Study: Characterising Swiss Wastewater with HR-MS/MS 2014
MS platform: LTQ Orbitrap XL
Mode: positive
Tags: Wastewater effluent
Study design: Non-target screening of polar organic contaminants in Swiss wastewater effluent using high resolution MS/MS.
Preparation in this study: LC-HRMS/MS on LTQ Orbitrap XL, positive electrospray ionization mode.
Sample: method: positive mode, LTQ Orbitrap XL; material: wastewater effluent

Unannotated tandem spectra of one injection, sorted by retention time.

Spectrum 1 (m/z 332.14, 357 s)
MZ         Abundance
274.058    100.00
314.036    54.30
260.087    43.16
232.032    18.65
273.051    17.52
315.081    17.18
286.083    16.16
259.010    16.11
304.101    13.59
288.160    9.42
272.007    9.40
301.028    8.15
270.099    6.34
287.053    6.10
215.999    5.90
296.103    5.72
246.907    5.70
268.092    5.22

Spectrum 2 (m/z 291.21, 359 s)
MZ         Abundance
248.069    100.00
260.024    79.15
272.994    16.69
245.026    6.08
233.027    5.58
242.956    5.41
273.960    4.89

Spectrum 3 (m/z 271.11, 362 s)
MZ         Abundance
253.050    100.00
243.112    16.17
224.999    15.87
253.914    15.05
235.002    11.22
181.975    8.12
238.934    6.84
229.112    5.55
212.943    4.83
227.057    4.39
210.921    4.25

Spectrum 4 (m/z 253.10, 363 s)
MZ         Abundance
235.903    100.00
235.010    70.12
209.963    45.85
206.978    9.45
217.086    8.12
197.032    6.71
188.994    6.00
225.082    5.86
210.938    4.77
193.044    4.36

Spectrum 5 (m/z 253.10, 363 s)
MZ         Abundance
180.080    100.00
210.091    47.58
182.096    27.76
181.088    4.08

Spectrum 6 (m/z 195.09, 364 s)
MZ         Abundance
137.956    100.00
176.962    88.72
148.907    55.81
166.904    35.23
133.141    16.64
152.940    15.71
134.998    10.19
125.048    9.75
106.939    9.35
88.930     8.62
138.896    7.47
179.994    5.17
158.898    4.93
136.980    4.90
151.999    4.61
123.004    4.51
162.839    4.33

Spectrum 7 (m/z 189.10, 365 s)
MZ         Abundance
170.929    100.00
142.944    70.41
160.924    55.47
173.961    42.19
146.875    38.89
172.005    37.35
94.981     21.20
145.014    20.97
145.823    10.54
98.974     9.91
133.092    8.54
157.006    6.35
118.850    5.47
129.109    5.45
121.024    5.12
143.994    4.74

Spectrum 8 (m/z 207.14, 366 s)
MZ         Abundance
188.918    100.00
160.912    36.91
165.040    23.38
146.966    20.70
150.854    19.64
178.915    16.54
162.982    11.44
175.023    10.72
148.943    10.02
189.940    9.45
144.943    8.59
132.960    8.24
116.867    7.06
135.030    6.52
123.042    4.95
88.981     4.91
130.940    4.66
170.969    4.40

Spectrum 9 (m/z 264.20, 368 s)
MZ         Abundance
246.008    100.00
246.935    45.92
234.881    19.65
139.826    18.42
233.862    10.95
105.902    10.72
218.043    9.23
203.984    6.61
236.041    5.79
222.000    5.56
229.029    4.05

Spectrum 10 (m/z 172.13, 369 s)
MZ         Abundance
88.876     100.00
89.953     74.80
153.937    60.99
139.820    57.18
154.986    22.79
127.943    22.57
71.981     16.20
72.915     9.81
144.139    9.11
126.087    8.63
88.019     7.14
113.935    6.18
111.911    5.74
116.094    5.06
156.886    5.03
142.068    4.32
96.921     4.23

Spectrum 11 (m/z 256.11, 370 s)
MZ         Abundance
238.893    100.00
211.932    45.41
238.079    23.27
220.796    7.56

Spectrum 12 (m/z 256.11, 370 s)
MZ         Abundance
182.093    100.00
212.104    64.60
184.109    29.57
181.087    10.76
195.100    5.11

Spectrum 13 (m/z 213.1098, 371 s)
MZ         Abundance
153.983    100.00
195.892    49.90
196.902    17.14

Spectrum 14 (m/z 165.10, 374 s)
MZ         Abundance
122.925    100.00
146.836    84.33
104.903    37.28
118.976    32.69
137.040    31.71
92.973     31.13
91.909     13.16
132.904    12.34
147.940    6.53
90.947     6.04
121.941    5.91

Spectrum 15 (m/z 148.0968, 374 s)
MZ         Abundance
106.963    100.00
132.953    46.19
78.888     38.94
107.932    26.49
132.053    11.38
120.028    10.39
122.029    7.49
135.037    5.38
81.980     4.10

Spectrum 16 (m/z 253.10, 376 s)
MZ         Abundance
209.998    100.00
235.007    21.17
235.885    20.50
207.906    12.12

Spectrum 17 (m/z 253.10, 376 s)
MZ         Abundance
210.091    100.00
208.075    43.19
180.081    11.33
182.097    5.96

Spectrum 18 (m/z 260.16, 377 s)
MZ         Abundance
182.925    100.00
115.955    65.77
241.963    46.31
156.921    26.37
242.922    25.88
218.049    16.88
97.947     12.37
231.894    11.71
213.999    10.69
224.985    10.16
155.036    6.22
216.036    5.44
228.070    4.89
200.030    4.59
140.982    4.51

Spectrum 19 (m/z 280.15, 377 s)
MZ         Abundance
263.148    100.00
251.101    32.01
261.983    30.05
205.978    25.71
234.029    20.06
250.084    9.47
236.000    8.24
235.099    4.28

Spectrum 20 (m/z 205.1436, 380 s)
MZ         Abundance
188.953    100.00
150.925    68.41
132.901    59.67
160.923    46.00
145.033    31.52
179.029    27.76
164.928    24.32
149.023    13.17
147.074    13.16
163.040    11.02
175.005    10.62
191.960    9.19
119.073    7.97
137.017    7.93
171.025    7.45
105.053    5.40
106.937    5.12
189.863    4.92

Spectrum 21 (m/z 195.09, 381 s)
MZ         Abundance
176.980    100.00
137.856    82.76
148.997    29.08
152.944    25.56
166.963    21.44
134.944    15.55
162.913    12.49
150.960    10.22
89.003     8.88
120.986    7.02
179.907    6.76
178.032    6.24
139.167    6.21
124.997    5.52
119.083    5.22
159.009    4.99
106.923    4.11

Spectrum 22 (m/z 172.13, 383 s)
MZ         Abundance
155.019    100.00
153.912    74.07
139.908    50.68
88.948     27.39
128.015    26.98
87.973     19.58
90.032     13.13
125.925    10.98
124.054    10.09
71.905     6.28
157.084    5.02
136.906    4.87
98.041     4.18

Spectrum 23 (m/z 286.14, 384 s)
MZ         Abundance
267.953    100.00
221.996    45.58
258.044    35.60
243.994    32.35
239.981    15.00
269.102    13.49
229.917    13.32
226.117    11.87
253.929    10.38
242.004    10.28
250.991    9.74
224.069    8.61
116.866    6.93
249.937    6.06
241.088    5.83
206.031    5.54
255.997    5.45
242.894    4.96

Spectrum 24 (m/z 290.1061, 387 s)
MZ         Abundance
274.005    100.00
245.957    25.90
274.994    11.66
264.145    10.70
247.949    10.27
260.125    8.67
276.970    7.82
255.979    7.76
246.957    7.62
178.002    7.24
249.893    6.92
262.052    5.82
231.939    5.48
218.034    4.99
249.160    4.89
203.949    4.88
173.115    4.12
202.991    4.03

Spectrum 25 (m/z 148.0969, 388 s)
MZ         Abundance
106.909    100.00
132.864    29.42
78.999     18.36
132.022    12.62
122.979    7.04
104.970    6.51
108.006    4.82

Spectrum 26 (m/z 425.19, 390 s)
MZ         Abundance
377.049    100.00
407.095    50.31
126.029    21.72
389.051    20.10
365.221    9.11
335.131    8.49
341.062    8.21
172.198    6.69
379.187    4.12

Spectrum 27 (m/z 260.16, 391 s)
MZ         Abundance
182.881    100.00
241.968    96.00
115.945    65.82
242.943    56.05
217.959    31.42
156.995    24.18
225.011    19.21
97.916     16.63
213.863    14.97
231.965    11.09
132.021    8.58
200.026    7.62
140.956    7.27
216.002    7.23
228.008    5.61
224.044    5.60
154.904    5.51
198.968    4.63

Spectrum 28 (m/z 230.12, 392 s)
MZ         Abundance
146.947    100.00
211.997    55.66
201.995    42.65
188.074    36.43
212.970    27.76
173.973    27.54
203.095    15.36
144.955    14.89
171.013    9.25
183.889    7.90
186.955    7.75
104.007    6.90
170.002    5.55
148.011    5.07
201.016    5.00
197.984    4.98
186.078    4.65

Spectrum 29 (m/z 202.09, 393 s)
MZ         Abundance
155.872    100.00
184.005    60.99
145.928    45.63
173.961    35.23
158.112    26.64
160.028    22.50
124.148    21.22
185.126    19.04
131.970    18.82
142.982    8.08
139.084    6.46
141.931    5.23
128.007    4.32
158.961    4.14
132.955    4.04

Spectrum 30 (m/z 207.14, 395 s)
MZ         Abundance
189.037    100.00
160.907    51.61
164.972    48.88
151.009    36.47
178.994    31.35
176.972    30.10
147.020    25.54
132.940    24.28
192.003    20.06
145.079    15.55
91.019     13.59
175.055    12.59
88.980     12.22
163.045    11.52
136.976    8.18
171.060    7.34
120.987    6.19
150.016    5.37
